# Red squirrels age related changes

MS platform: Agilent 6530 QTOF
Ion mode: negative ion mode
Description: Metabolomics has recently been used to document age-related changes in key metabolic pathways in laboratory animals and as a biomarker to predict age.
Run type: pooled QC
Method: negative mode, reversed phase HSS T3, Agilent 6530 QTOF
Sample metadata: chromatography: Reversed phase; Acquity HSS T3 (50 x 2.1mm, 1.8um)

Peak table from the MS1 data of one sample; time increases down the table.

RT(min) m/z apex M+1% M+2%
22.96 686.416 1.8e3 - -
22.96 110.977 1.8e3 - -
22.96 448.167 1.7e3 - -
22.96 682.424 1.5e3 - -
22.96 841.619 1.5e3 - -
22.96 435.347 1.5e3 - -
22.96 789.446 1.4e3 - -
22.96 441.248 1.4e3 - -
22.96 326.185 1.4e3 - -
22.96 930.694 1.4e3 - -
22.96 487.310 1.3e3 - -
22.97 669.577 6.0e3 51 -
22.97 905.826 6.0e3 68 -
22.97 644.438 3.7e3 - -
22.97 752.408 3.1e3 63 82
22.97 502.175 3.0e3 - -
22.97 395.275 2.6e3 - -
22.97 321.222 2.2e3 - -
22.97 940.681 2.2e3 74 47
22.97 407.121 2.2e3 - -
22.97 506.133 1.8e3 - -
22.97 688.454 1.8e3 52 -
22.97 676.459 1.7e3 - -
22.97 824.407 1.5e3 56 -
22.97 941.679 1.5e3 67 -
22.97 197.807 1.5e3 - -
22.97 418.144 1.5e3 - -
22.97 436.179 1.4e3 - -
22.97 160.842 1.4e3 - -
22.97 658.401 1.2e3 - -
22.98 755.524 7.1e3 56 23
22.98 508.340 4.9e3 - -
22.98 900.636 4.1e3 - -
22.98 153.869 4.0e3 - -
22.98 416.143 3.5e3 - -
22.98 748.448 3.4e3 54 56
22.98 155.865 2.6e3 - -
22.98 409.121 2.5e3 - -
22.98 656.403 1.8e3 - -
22.99 664.397 4.1e3 - -
22.99 712.450 1.8e3 - -
22.99 509.349 1.7e3 - -
22.99 450.163 1.6e3 - -
22.99 733.412 1.3e3 - -
23.00 586.364 7.1e3 33 38
23.00 697.443 1.6e3 - -
23.01 410.178 6.4e3 - -
23.01 678.452 4.3e3 49 -
23.01 431.183 2.9e3 - -
23.01 399.250 2.8e3 - -
23.01 634.427 2.1e3 - -
23.01 479.193 2.0e3 - -
23.01 432.184 1.6e3 - -
23.01 486.210 1.3e3 - -
23.01 599.187 1.8e3 - -
23.02 429.180 6.5e3 - -
23.02 379.161 1.2e3 - -
23.03 481.340 1.5e3 - -
23.03 474.208 1.4e3 - -
23.04 622.411 4.4e3 - -
23.04 393.289 4.4e3 21 -
23.04 653.436 2.2e3 - -
23.04 540.330 1.2e3 - -
23.05 337.235 6.7e3 21 -
23.05 442.203 6.6e3 - -
23.05 615.538 5.2e3 46 -
23.05 369.176 4.1e3 36 -
23.05 666.447 3.3e3 54 -
23.05 398.177 3.0e3 - -
23.05 315.254 3.0e3 - -
23.05 405.223 2.5e3 - -
23.05 388.147 2.3e3 - -
23.05 399.197 1.8e3 - -
23.05 432.177 1.7e3 - -
23.05 834.547 1.5e3 - -
23.05 407.314 1.3e3 - -
23.06 679.450 2.8e3 57 -
23.06 397.124 1.3e3 - -
23.06 704.468 3.0e3 - -
23.06 716.468 1.7e3 - -
23.06 698.457 1.6e3 52 -
23.06 835.534 1.3e3 - -
23.07 480.218 8.8e3 37 15
23.07 455.196 7.2e3 37 43
23.07 653.553 5.1e3 52 18
23.07 343.240 4.5e3 24 -
23.07 426.165 3.8e3 41 -
23.07 365.223 3.4e3 - -
23.07 742.483 3.3e3 61 -
23.07 436.192 3.2e3 - -
23.07 705.476 2.6e3 - -
23.07 717.465 2.3e3 - -
23.07 437.193 2.2e3 - -
23.07 408.188 2.1e3 - -
23.07 505.208 1.4e3 - -
23.07 511.226 1.4e3 - -
23.07 719.459 1.3e3 65 -
23.07 707.440 1.3e3 54 61
23.08 445.174 4.9e3 33 64
23.08 433.207 2.4e3 - -
23.08 494.198 2.2e3 - -
23.08 470.190 2.1e3 - -
23.08 435.158 2.0e3 - -
23.10 832.535 3.0e3 48 -
23.10 397.335 1.4e3 - -
23.10 379.156 1.3e3 - -
23.11 953.537 1.7e3 - -
23.11 492.351 3.0e3 44 -
23.11 173.958 2.5e3 - -
23.11 231.931 1.8e3 - -
23.11 482.201 1.2e3 - -
23.12 217.952 6.6e3 - -
23.12 424.199 1.9e3 - -
23.13 468.216 3.0e3 41 -
23.13 192.928 2.9e3 - -
23.13 443.196 2.6e3 - -
23.13 363.252 2.4e3 - -
23.13 457.232 2.0e3 - -
23.13 138.894 1.8e3 - -
23.13 522.351 1.4e3 - -
23.14 610.409 5.7e3 38 -
23.14 433.234 3.6e3 - -
23.14 102.944 2.0e3 - -
23.14 858.551 1.8e3 61 -
23.14 600.380 1.3e3 - -
23.15 842.551 1.3e3 - -
23.16 459.330 1.4e3 45 -
23.16 207.924 1.3e3 - -
23.17 242.942 1.9e3 - -
23.18 494.361 2.4e3 - -
23.18 582.414 1.5e3 - -
23.19 173.929 4.3e3 - -
23.19 577.480 1.5e3 - -
23.20 119.036 9.0e3 - -
23.20 255.232 7.0e3 18 -
23.20 491.360 6.3e3 37 -
23.20 163.898 6.0e3 - -
23.20 587.431 5.1e3 38 -
23.20 119.908 5.0e3 - -
23.20 501.393 4.5e3 35 -
23.20 129.936 4.0e3 - -
23.20 573.450 3.6e3 46 -
23.20 591.462 3.4e3 - -
23.20 571.435 3.2e3 40 -
23.20 481.330 3.1e3 30 44
23.20 593.473 3.0e3 47 -
23.20 575.463 2.7e3 36 -
23.20 449.316 2.4e3 - -
23.20 165.895 2.3e3 - -
23.20 624.426 2.2e3 - -
23.20 475.373 1.5e3 - -
23.20 473.360 1.4e3 - -
23.20 121.904 1.4e3 - -
23.20 377.276 1.3e3 - -
23.20 439.373 1.3e3 - -
23.20 401.264 1.2e3 - -
23.21 629.553 3.8e3 - -
23.21 729.625 3.7e3 51 -
23.21 326.187 2.3e3 - -
23.21 134.047 2.0e3 - -
23.21 744.501 1.8e3 - -
23.21 687.576 1.3e3 - -
23.21 405.300 1.2e3 - -
23.21 470.199 7.7e3 - -
23.21 659.434 3.8e3 37 78
23.21 697.488 3.0e3 - -
23.21 680.496 2.8e3 65 -
23.21 587.200 2.4e3 - -
23.21 442.232 2.3e3 - -
23.21 839.473 1.5e3 - -
23.21 825.472 1.4e3 - -
23.21 454.220 1.4e3 - -
23.22 932.752 8.7e3 79 30
23.22 411.137 3.6e3 - -
23.22 568.538 2.4e3 - -
23.22 946.731 1.9e3 93 42
23.22 762.473 1.8e3 53 -
23.22 487.298 1.5e3 - -
23.22 787.460 1.2e3 - -
23.23 460.172 6.6e3 36 37
23.23 907.729 6.3e3 56 54
23.23 895.771 5.3e3 64 -
23.23 725.493 5.1e3 35 -
23.23 428.189 4.9e3 41 -
23.23 963.758 3.8e3 58 -
23.23 684.460 3.7e3 55 49
23.23 648.471 2.9e3 - -
23.23 437.199 2.7e3 - -
23.23 489.214 2.6e3 31 -
23.23 889.753 2.5e3 70 -
23.23 411.201 2.1e3 - -
23.23 477.199 2.1e3 38 84
23.23 727.479 2.0e3 - -
23.23 418.162 1.8e3 - -
23.23 479.189 1.6e3 40 -
23.23 975.716 1.5e3 75 -
23.23 450.185 1.4e3 - -
23.23 153.867 1.3e3 - -
23.24 666.455 5.2e3 63 23
23.24 409.210 4.9e3 - -
